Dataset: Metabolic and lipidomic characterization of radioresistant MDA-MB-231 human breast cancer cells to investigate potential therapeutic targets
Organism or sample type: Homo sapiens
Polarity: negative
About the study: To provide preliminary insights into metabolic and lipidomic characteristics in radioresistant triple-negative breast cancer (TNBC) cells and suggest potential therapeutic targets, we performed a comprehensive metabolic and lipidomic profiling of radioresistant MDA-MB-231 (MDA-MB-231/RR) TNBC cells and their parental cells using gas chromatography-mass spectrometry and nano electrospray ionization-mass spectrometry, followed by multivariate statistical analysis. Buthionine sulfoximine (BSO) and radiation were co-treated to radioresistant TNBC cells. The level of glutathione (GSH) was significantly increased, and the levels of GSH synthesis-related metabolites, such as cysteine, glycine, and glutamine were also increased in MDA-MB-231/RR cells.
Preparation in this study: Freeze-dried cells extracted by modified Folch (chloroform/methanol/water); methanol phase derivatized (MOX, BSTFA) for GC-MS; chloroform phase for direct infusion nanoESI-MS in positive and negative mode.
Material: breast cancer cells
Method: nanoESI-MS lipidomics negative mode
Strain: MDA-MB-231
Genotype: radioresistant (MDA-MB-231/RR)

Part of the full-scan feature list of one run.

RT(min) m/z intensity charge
0.09 626.0 2.4e3 -
0.09 625.2 2.4e3 -
0.09 1013.6 2.2e3 -
0.09 622.9 2.2e3 -
0.09 635.7 2.0e3 -
0.09 830.4 2.0e3 -
0.09 815.5 1.9e3 -
0.09 648.3 1.9e3 -
0.09 620.1 1.8e3 -
0.09 1087.6 1.8e3 -
0.09 846.2 1.8e3 -
0.09 1074.4 1.6e3 -
0.09 791.5 2.6e3 -
0.09 510.2 2.5e3 -
0.09 618.4 2.2e3 -
0.09 571.1 2.1e3 -
0.09 1058.0 1.9e3 -
0.09 1090.5 1.8e3 -
0.09 1082.9 1.6e3 -
0.09 572.9 1.6e3 -
0.09 1032.4 1.6e3 -
0.09 773.9 1.6e3 -
0.09 1076.8 1.5e3 -
0.09 668.2 1.5e3 -
0.09 548.4 1.4e3 -
0.09 649.6 1.4e3 -
0.09 643.8 1.3e3 -
0.09 623.6 2.4e3 -
0.09 782.0 2.3e3 -
0.09 746.6 2.3e3 -
0.09 654.5 1.9e3 -
0.09 1058.7 1.9e3 -
0.09 742.6 1.9e3 -
0.09 1034.3 1.9e3 -
0.09 1043.5 1.6e3 -
0.09 482.4 1.2e3 -
0.09 550.9 3.1e3 -
0.09 888.6 2.9e3 -
0.09 644.2 2.2e3 -
0.09 887.2 2.1e3 -
0.09 1085.6 2.0e3 -
0.09 622.0 1.9e3 -
0.09 865.0 1.9e3 -
0.09 772.6 1.8e3 -
0.09 1081.2 1.5e3 -
0.10 834.3 3.3e3 -
0.10 509.4 3.2e3 -
0.10 831.3 3.1e3 -
0.10 540.4 2.9e3 -
0.10 722.5 2.8e3 -
0.10 783.2 2.7e3 -
0.10 634.1 2.6e3 -
0.10 1029.8 2.5e3 -
0.10 1090.0 2.1e3 -
0.10 1012.7 1.8e3 -
0.10 871.6 1.7e3 -
0.10 1072.7 1.6e3 -
0.10 658.3 1.4e3 -
0.10 806.8 3.7e3 -
0.10 745.6 2.9e3 -
0.10 783.6 2.9e3 -
0.10 628.5 2.6e3 -
0.10 604.9 2.6e3 -
0.10 773.5 2.6e3 -
0.10 1087.7 2.5e3 -
0.10 643.1 2.4e3 -
0.10 511.4 2.3e3 -
0.10 1028.0 2.1e3 -
0.10 1087.0 2.1e3 -
0.10 638.8 1.9e3 -
0.10 1082.8 1.7e3 -
0.10 655.9 1.6e3 -
0.10 659.0 1.5e3 -
0.10 984.6 1.5e3 -
0.10 766.7 3.7e3 -
0.10 1040.5 2.9e3 -
0.10 805.8 2.7e3 -
0.10 617.5 2.0e3 -
0.10 523.1 2.0e3 -
0.10 1075.3 1.7e3 -
0.10 843.6 1.6e3 -
0.10 1079.7 1.5e3 -
0.10 1085.7 1.4e3 -
0.10 772.6 1.4e3 -
0.10 599.4 3.0e3 -
0.10 792.5 2.2e3 -
0.10 814.3 2.1e3 -
0.10 650.4 1.9e3 -
0.10 812.5 1.9e3 -
0.10 1080.1 1.7e3 -
0.10 1111.6 1.6e3 -
0.10 1078.1 1.5e3 -
0.10 603.2 1.4e3 -
0.11 805.9 3.8e3 -
0.11 757.7 2.9e3 -
0.11 1043.2 2.0e3 -
0.11 845.5 1.8e3 -
0.11 874.5 1.7e3 -
0.11 890.6 1.7e3 -
0.11 857.7 1.4e3 -
0.11 809.0 3.5e3 -
0.11 764.7 2.8e3 -
0.11 639.6 2.6e3 -
0.11 846.5 2.0e3 -
0.11 746.6 1.8e3 -
0.11 484.2 1.7e3 -
0.11 655.6 1.6e3 -
0.11 986.5 1.5e3 -
0.11 866.2 1.5e3 -
0.11 756.4 1.5e3 -
0.11 541.2 1.4e3 -
0.11 641.7 2.5e3 -
0.11 820.4 2.4e3 -
0.11 554.5 2.1e3 -
0.11 575.2 2.0e3 -
0.11 874.8 1.5e3 -
0.11 645.0 1.3e3 -
0.11 863.5 3.8e3 -
0.11 613.7 3.7e3 -
0.11 626.2 3.2e3 -
0.11 818.1 3.1e3 1
0.11 1071.3 2.7e3 -
0.11 844.5 2.4e3 -
0.11 1044.8 2.3e3 -
0.11 507.2 1.9e3 -
0.11 1078.4 1.8e3 -
0.11 1014.2 1.8e3 -
0.11 723.5 1.7e3 -
0.11 1057.6 1.6e3 -
0.11 871.3 1.5e3 -
0.11 539.6 3.6e3 -
0.11 591.7 3.3e3 -
0.11 604.1 2.4e3 -
0.11 1036.8 2.0e3 -
0.11 1055.6 1.8e3 -
0.11 867.5 1.6e3 -
0.11 1097.8 1.5e3 -
0.12 634.7 2.5e3 -
0.12 837.5 2.4e3 -
0.12 751.5 2.2e3 -
0.12 1034.5 1.8e3 -
0.12 840.3 1.8e3 -
0.12 817.4 1.7e3 -
0.12 572.3 1.6e3 -
0.12 738.6 1.5e3 -
0.12 911.8 1.4e3 -
0.12 1042.7 2.7e3 -
0.12 605.8 2.1e3 -
0.12 822.5 1.8e3 -
0.12 1034.8 1.8e3 -
0.12 814.5 1.7e3 -
0.12 777.5 1.7e3 -
0.12 847.4 1.6e3 -
0.12 658.3 1.5e3 -
0.12 1073.3 1.5e3 -
0.12 763.1 2.3e3 -
0.12 693.6 2.2e3 1
0.12 778.6 2.1e3 -
0.12 624.6 2.0e3 -
0.12 1085.3 1.9e3 -
0.12 816.0 1.7e3 -
0.12 524.4 1.7e3 -
0.12 656.7 1.4e3 -
0.12 791.4 2.8e3 -
0.12 624.0 2.5e3 -
0.12 638.1 2.4e3 -
0.12 1089.2 2.2e3 -
0.12 1014.7 2.0e3 -
0.12 549.4 2.0e3 -
0.12 793.5 2.0e3 -
0.12 767.5 1.9e3 -
0.12 1091.0 1.9e3 -
0.12 1053.6 1.8e3 -
0.12 861.2 1.8e3 -
0.12 524.1 1.8e3 -
0.12 1031.5 1.8e3 -
0.12 1096.0 1.8e3 -
0.12 776.9 1.7e3 -
0.12 909.4 1.7e3 -
0.12 607.3 3.3e3 -
0.12 812.4 2.3e3 -
0.12 1029.5 2.1e3 -
0.12 1035.6 2.1e3 -
0.12 625.0 1.8e3 -
0.12 602.0 1.6e3 -
0.12 846.2 1.6e3 -
0.12 484.5 1.5e3 -
0.12 629.4 1.4e3 -
0.13 613.3 3.9e3 -
0.13 597.1 3.6e3 -
0.13 809.9 3.3e3 -
0.13 721.6 2.9e3 -
0.13 550.9 2.6e3 -
0.13 1061.6 2.5e3 -
0.13 1012.5 2.3e3 -
0.13 1084.4 2.0e3 -
0.13 866.4 1.8e3 -
0.13 1053.1 1.5e3 -
0.13 660.3 1.4e3 -
0.13 888.7 2.4e3 -
0.13 774.8 2.1e3 -
0.13 1111.9 1.9e3 -
0.13 830.7 1.9e3 -
0.13 782.3 1.8e3 -
0.13 842.3 1.6e3 -
0.13 873.3 1.5e3 -
0.13 890.6 1.4e3 -
0.13 601.5 1.3e3 -
0.13 1015.1 1.3e3 -
0.13 723.3 1.1e3 -
0.13 640.1 3.4e3 -
0.13 792.3 3.2e3 -
0.13 783.7 3.0e3 -
0.13 816.4 2.9e3 1
0.13 642.3 2.7e3 -
0.13 556.3 2.4e3 -
0.13 837.6 2.3e3 -
0.13 629.8 2.3e3 -
0.13 1030.6 2.1e3 -
0.13 884.6 2.0e3 -
0.13 857.5 1.9e3 -
0.13 733.4 1.8e3 -
0.13 1088.7 1.7e3 1
0.13 1036.0 1.7e3 -
0.13 1046.0 1.7e3 -
0.13 576.8 2.9e3 -
0.13 553.1 2.5e3 -
0.13 904.3 2.1e3 -
0.13 815.2 1.9e3 -
0.13 771.5 1.5e3 -
0.13 526.3 1.3e3 -
0.14 558.3 3.9e3 -
0.14 835.7 3.8e3 1
0.14 1040.2 2.9e3 -
0.14 510.4 2.7e3 -
0.14 549.5 2.4e3 -
0.14 1064.2 2.3e3 -
0.14 1054.1 2.0e3 -
0.14 548.5 1.9e3 -
0.14 1088.5 1.8e3 -
0.14 1044.4 1.7e3 -
0.14 1040.5 2.8e3 -
0.14 570.3 2.3e3 -
0.14 1055.9 1.9e3 -
0.14 507.2 1.9e3 -
0.14 574.1 1.8e3 -
0.14 1058.1 1.7e3 -
0.14 604.1 1.6e3 -
0.14 657.2 1.5e3 -
0.14 872.4 1.3e3 -
0.14 540.2 3.8e3 -
0.14 1059.9 2.0e3 -
0.14 1057.7 1.7e3 -
0.14 986.4 1.5e3 -
0.14 1079.4 1.4e3 -
0.14 630.2 3.5e3 -
0.14 540.2 3.1e3 -
0.14 626.0 2.9e3 -
0.14 638.8 1.8e3 -
0.14 1114.5 1.4e3 -
0.14 510.5 2.7e3 -
0.14 532.9 2.5e3 -
0.14 721.7 2.2e3 -
0.14 1056.3 2.0e3 -
0.14 1071.7 1.8e3 -
0.14 554.8 1.8e3 -
0.15 633.0 3.5e3 -
0.15 865.5 2.7e3 -
0.15 1059.0 2.4e3 -
0.15 716.5 2.2e3 -
0.15 548.2 2.0e3 -
0.15 602.1 2.0e3 -
0.15 642.6 1.9e3 -
0.15 773.5 2.5e3 -
0.15 777.5 2.5e3 -
0.15 654.7 1.9e3 -
0.15 1031.1 1.7e3 -
0.15 637.4 1.5e3 -
0.15 593.4 3.2e3 -
0.15 1037.6 3.1e3 -
0.15 776.6 2.8e3 -
0.15 639.6 2.7e3 -
0.15 811.4 2.5e3 -
0.15 1062.4 2.4e3 -
0.15 619.2 2.3e3 -
0.15 591.6 2.2e3 -
0.15 1013.6 2.1e3 -
0.15 913.6 2.1e3 -
0.15 743.4 1.8e3 -
0.15 1083.7 1.6e3 -
0.15 859.5 1.5e3 -
0.15 541.1 1.3e3 -
0.15 1064.7 3.3e3 -
0.15 833.5 3.0e3 -
0.15 864.4 3.0e3 -
0.15 642.0 2.8e3 -
0.15 600.9 2.5e3 -
0.15 1068.5 2.5e3 -
0.15 506.9 2.3e3 -
0.15 628.1 2.3e3 -
0.15 1061.0 2.3e3 -
0.15 643.1 2.3e3 -
0.15 1038.2 2.2e3 -
0.15 655.8 2.0e3 -
0.15 717.7 1.8e3 -
0.15 1016.3 1.7e3 -
0.15 1054.3 1.5e3 -
0.15 1080.7 1.5e3 -
0.15 550.3 3.8e3 -
0.15 888.5 3.1e3 1
0.15 831.2 3.0e3 -
0.15 762.7 2.9e3 -
0.15 811.4 2.6e3 -
0.15 844.2 2.4e3 -
0.15 837.5 2.4e3 -
0.15 1036.5 2.2e3 -
0.15 804.7 2.2e3 -
0.15 845.4 2.1e3 -
0.15 781.8 2.1e3 -
0.15 622.1 2.1e3 -
0.15 524.2 2.0e3 -
0.15 619.0 2.0e3 -
0.15 732.0 2.0e3 -
0.15 723.6 1.7e3 -
0.15 650.2 1.7e3 -
0.15 1094.9 1.6e3 -
0.15 512.3 1.5e3 -
0.16 809.8 3.8e3 -
0.16 883.5 3.6e3 -
0.16 718.8 3.3e3 -
0.16 804.4 3.2e3 -
0.16 569.2 3.2e3 -
0.16 832.8 2.9e3 -
0.16 624.3 2.7e3 -
0.16 1063.0 2.7e3 -
0.16 792.5 2.3e3 -
0.16 1086.7 2.3e3 1
0.16 765.4 2.1e3 -
0.16 1039.6 2.1e3 -
0.16 911.6 2.1e3 -
0.16 600.6 2.0e3 -
0.16 620.2 2.0e3 -
0.16 658.5 2.0e3 -
0.16 626.6 1.9e3 -
0.16 548.0 1.9e3 -
0.16 757.1 1.8e3 -
0.16 574.9 1.8e3 -
0.16 1091.3 1.7e3 -
0.16 866.5 1.7e3 -
0.16 873.4 1.5e3 -
0.16 1034.5 1.4e3 -
0.16 806.4 3.4e3 -
0.16 630.6 3.4e3 -
0.16 604.9 3.1e3 -
0.16 1069.0 2.9e3 -
0.16 820.4 2.5e3 1
0.16 628.2 2.4e3 -
0.16 775.2 2.4e3 1
0.16 1097.5 2.4e3 -
0.16 1041.8 2.2e3 -
0.16 598.7 2.2e3 -
0.16 1089.1 2.1e3 -
0.16 802.4 2.1e3 -
0.16 636.5 1.9e3 -
0.16 1070.8 1.9e3 -
0.16 638.4 1.9e3 -
0.16 720.5 1.9e3 -
0.16 656.2 1.9e3 -
0.16 654.1 1.8e3 -
0.16 816.8 1.8e3 -
0.16 1082.2 1.6e3 -
0.16 1054.7 1.5e3 -
0.16 1096.7 1.5e3 -
0.16 874.6 1.5e3 -
0.16 1112.5 1.4e3 -
0.16 646.2 1.3e3 -
0.16 1058.7 3.4e3 -
0.16 762.4 3.3e3 -
0.16 617.7 3.1e3 -
0.16 633.9 3.0e3 -
0.16 1087.2 2.7e3 -
0.16 764.6 2.3e3 -
0.16 838.5 2.3e3 -
0.16 783.3 2.3e3 -
0.16 782.6 2.1e3 -
0.16 1029.9 2.1e3 -
0.16 512.1 2.1e3 -
0.16 621.2 2.1e3 -
0.16 629.2 2.1e3 -
0.16 641.3 2.0e3 -
0.16 644.0 1.9e3 -
0.16 750.9 1.9e3 -
0.16 1055.0 1.8e3 -
0.16 601.7 1.8e3 -
0.16 554.5 1.8e3 -
0.16 1084.6 1.7e3 -
0.16 1035.5 1.7e3 -
0.16 848.4 1.4e3 -
0.16 1041.1 2.5e3 -
0.16 557.5 2.4e3 -
